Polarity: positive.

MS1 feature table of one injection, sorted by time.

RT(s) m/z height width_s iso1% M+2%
571 112.955 1.0e1 8 - -
571 139.988 2.7e1 23 - -
572 433.227 7.1e0 5 - -
573 143.960 1.6e1 5 - -
573 130.008 1.4e1 6 - -
573 159.969 1.8e1 4 - -
573 111.519 1.4e1 3 - -
577 113.015 9.1e0 3 - -
577 184.985 1.6e1 4 - -
578 110.021 3.3e1 5 - -
578 115.966 2.5e1 22 - -
578 169.977 2.0e1 4 - -
578 137.988 8.1e0 5 - -
578 102.018 1.1e1 3 - -
578 100.012 7.9e0 7 - -
579 141.960 5.2e1 17 - -
579 112.956 8.2e0 5 - -
580 114.968 8.1e0 7 - -
580 241.887 2.0e1 8 - -
582 130.005 1.6e1 6 - -
582 139.017 9.1e0 6 - -
582 186.957 4.2e1 13 - -
582 140.986 1.3e1 4 - -
582 113.013 1.1e1 7 - -
582 165.989 1.1e1 4 - -
583 130.966 4.3e1 3 7 -
583 114.976 9.1e0 9 - -
584 111.519 1.8e1 8 - -
584 117.962 1.1e1 3 - -
585 112.518 1.1e1 5 - -
585 141.001 8.7e0 5 - -
586 153.982 7.1e0 5 - -
587 111.522 2.1e1 5 - -
587 143.042 1.1e1 3 - -
588 130.968 4.7e1 35 - -
588 1179.374 1.2e1 4 - -
588 139.991 2.7e1 10 - -
588 143.957 1.3e1 5 - -
589 1179.607 1.5e1 3 - -
589 113.016 1.3e1 4 - -
589 199.985 7.1e0 6 - -
590 112.961 1.8e1 4 - -
590 953.297 1.7e1 3 - -
590 944.288 1.2e1 4 - -
590 169.976 1.6e1 4 - -
590 130.009 1.1e1 4 - -
590 943.308 8.1e0 6 - -
591 1180.101 9.0e0 4 - -
591 1179.625 1.6e1 9 - -
591 156.964 1.5e1 4 - -
592 112.957 1.3e1 5 - -
592 139.985 2.6e1 6 - -
592 140.996 1.3e1 5 - -
593 186.962 3.5e1 4 - -
593 111.983 2.2e1 12 - -
593 101.072 1.0e1 6 - -
593 100.012 9.1e0 11 - -
593 943.728 8.1e0 5 - -
594 115.968 2.1e1 2 - -
594 128.952 4.5e1 44 - -
594 183.080 3.4e1 3 - -
594 110.516 8.1e0 4 - -
595 138.975 9.7e0 4 - -
595 953.526 7.1e0 4 - -
596 111.519 1.9e1 8 - -
597 130.010 1.8e1 6 - -
597 184.985 2.1e1 7 - -
597 117.957 1.6e1 5 - -
598 115.966 2.4e1 6 - -
599 141.960 5.0e1 16 - -
600 158.001 2.8e1 10 - -
600 387.194 1.8e1 5 - -
600 112.516 1.5e1 8 - -
600 143.958 1.4e1 5 - -
600 165.988 1.0e1 5 - -
602 169.980 1.5e1 8 - -
602 417.219 7.1e0 3 - -
602 114.972 8.3e0 7 - -
603 186.963 5.1e1 10 - -
603 130.006 1.4e1 7 - -
604 143.962 2.0e1 2 - -
604 112.960 1.4e1 5 - -
605 115.968 2.2e1 5 - -
606 415.210 4.1e1 5 - -
606 145.933 8.1e0 6 - -
606 416.230 1.2e1 5 - -
607 460.266 4.9e1 4 - -
608 111.983 2.0e1 5 - -
608 169.983 1.5e1 5 - -
608 124.955 8.1e0 4 - -
609 158.001 3.2e1 8 - -
609 143.965 1.5e1 6 - -
609 112.516 1.2e1 3 - -
610 130.010 1.4e1 8 - -
610 113.019 1.2e1 14 - -
610 112.959 1.2e1 3 - -
611 191.174 1.0e1 4 - -
611 360.307 4.3e1 3 - -
612 115.966 2.1e1 12 - -
612 165.988 1.0e1 6 - -
612 154.985 1.9e1 3 - -
613 139.987 2.9e1 11 - -
614 141.002 2.1e1 6 - -
614 112.522 1.7e1 5 - -
614 111.119 1.0e1 4 - -
615 114.971 1.1e1 6 - -
617 102.022 1.2e1 3 - -
617 360.313 3.5e1 6 - -
617 111.521 2.6e1 20 - -
617 100.011 8.9e0 9 - -
618 253.209 1.2e1 3 - -
618 113.012 1.5e1 5 - -
618 159.967 1.4e1 9 - -
618 404.334 1.0e1 5 - -
619 130.005 1.7e1 6 - -
620 335.255 5.3e1 4 - -
620 139.990 2.5e1 6 - -
620 262.225 1.7e1 4 - -
620 169.978 1.3e1 3 - -
620 117.963 1.1e1 5 - -
620 704.819 2.8e1 4 125 -
620 153.984 8.1e0 6 - -
621 701.344 3.6e1 4 - -
621 367.637 3.5e1 4 - -
621 571.233 2.4e1 4 - -
621 615.273 1.0e1 5 - -
621 139.984 2.5e1 7 - -
622 140.999 1.1e1 4 - -
623 145.966 1.3e1 4 - -
623 112.521 1.0e1 5 - -
623 186.958 3.4e1 5 - -
623 112.516 1.3e1 22 - -
624 143.957 1.5e1 4 - -
624 165.985 1.2e1 3 - -
625 141.961 5.1e1 16 - -
625 154.993 1.8e1 14 - -
625 390.319 1.1e1 4 - -
625 474.254 1.2e1 4 - -
625 102.093 7.1e0 3 - -
626 111.982 1.7e1 5 - -
626 140.998 1.8e1 4 - -
626 171.993 9.1e0 4 - -
627 186.960 4.1e1 5 - -
627 115.966 2.5e1 4 - -
627 130.009 1.6e1 9 - -
628 111.986 1.5e1 4 - -
629 110.018 3.7e1 38 - -
630 412.213 2.1e1 4 - -
630 111.522 2.1e1 6 - -
631 139.984 2.5e1 3 - -
631 113.016 1.1e1 8 - -
631 181.127 1.1e1 5 - -
631 165.986 9.1e0 5 - -
631 117.960 1.2e1 11 - -
631 140.993 1.1e1 7 - -
632 112.520 1.5e1 5 - -
632 169.979 1.4e1 7 - -
633 156.969 1.0e1 6 - -
633 101.066 9.1e0 4 - -
633 156.994 7.5e0 3 - -
634 139.987 2.6e1 2 - -
634 184.984 2.3e1 7 - -
634 101.071 1.4e1 3 - -
634 140.998 1.1e1 8 - -
634 145.950 1.7e1 4 - -
634 113.012 1.6e1 4 - -
635 480.309 1.3e1 2 - -
635 141.963 4.9e1 11 - -
635 415.226 7.1e0 2 - -
636 515.320 4.6e1 4 - -
636 158.007 3.0e1 6 - -
636 366.150 2.7e1 6 - -
636 365.634 1.0e1 6 - -
636 673.296 8.6e0 3 - -
636 732.298 3.7e1 5 - -
636 677.368 2.6e1 5 - -
636 715.333 2.3e1 4 - -
636 143.958 1.4e1 3 - -
636 516.312 1.1e1 4 - -
637 367.647 3.4e1 3 - -
637 112.960 1.6e1 6 - -
637 734.288 1.2e1 6 - -
637 735.266 1.0e1 4 - -
637 731.777 1.0e1 3 - -
637 100.011 7.4e0 6 - -
638 595.280 3.4e1 5 - -
638 111.516 1.8e1 6 - -
638 617.249 1.1e1 4 - -
638 138.977 9.1e0 5 - -
639 102.015 8.1e0 4 - -
639 241.880 1.4e1 4 - -
640 159.965 1.0e1 8 - -
640 186.959 3.5e1 8 - -
640 392.182 9.1e0 4 - -
641 128.954 3.8e1 10 - -
642 141.959 4.3e1 14 - -
642 158.005 2.2e1 5 - -
643 140.992 1.5e1 7 - -
643 276.206 1.0e1 4 - -
643 101.512 7.1e0 6 - -
